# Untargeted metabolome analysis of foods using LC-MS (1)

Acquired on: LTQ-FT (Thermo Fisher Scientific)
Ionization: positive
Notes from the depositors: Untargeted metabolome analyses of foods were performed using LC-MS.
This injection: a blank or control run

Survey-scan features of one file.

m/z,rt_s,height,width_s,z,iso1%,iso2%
480.488,305,5.5e3,95,-,-,-
841.120,305,5.5e3,95,-,-,-
483.071,305,5.5e3,332,-,-,-
482.099,305,4.8e3,420,-,-,-
552.449,305,4.2e3,24,-,-,-
517.342,305,4.1e3,99,-,-,-
520.463,305,4.1e3,95,2,57,-
518.960,305,4.0e3,9,-,-,-
517.963,305,4.0e3,93,-,-,-
611.600,305,4.0e3,50,-,-,-
1118.859,305,4.0e3,13,-,-,-
519.710,305,4.0e3,93,-,-,-
520.337,305,3.9e3,99,-,-,-
518.710,305,3.7e3,66,-,-,-
563.539,305,3.7e3,8,-,-,-
448.537,305,3.4e3,76,-,-,-
517.466,305,3.3e3,10,-,-,-
483.722,305,3.2e3,60,-,-,-
479.847,305,3.2e3,56,-,-,-
745.534,305,3.1e3,87,-,-,-
789.206,305,3.1e3,19,-,-,-
690.555,305,3.1e3,19,-,-,-
516.227,305,3.1e3,75,-,-,-
957.115,305,3.0e3,9,-,-,-
1104.866,305,3.0e3,20,-,-,-
394.609,305,2.9e3,17,-,-,-
1381.068,305,2.8e3,17,-,-,-
518.336,305,2.8e3,95,-,-,-
683.702,305,2.7e3,22,-,-,-
480.703,305,2.6e3,97,-,-,-
837.202,305,2.6e3,93,-,-,-
424.964,305,2.6e3,13,-,-,-
559.445,305,2.6e3,22,-,-,-
613.842,305,2.5e3,9,-,-,-
519.335,305,2.5e3,22,-,-,-
559.011,305,2.5e3,93,-,-,-
565.608,305,2.5e3,31,-,-,-
670.705,305,2.4e3,95,-,-,-
394.603,305,2.4e3,22,-,-,-
747.860,305,2.4e3,31,-,-,-
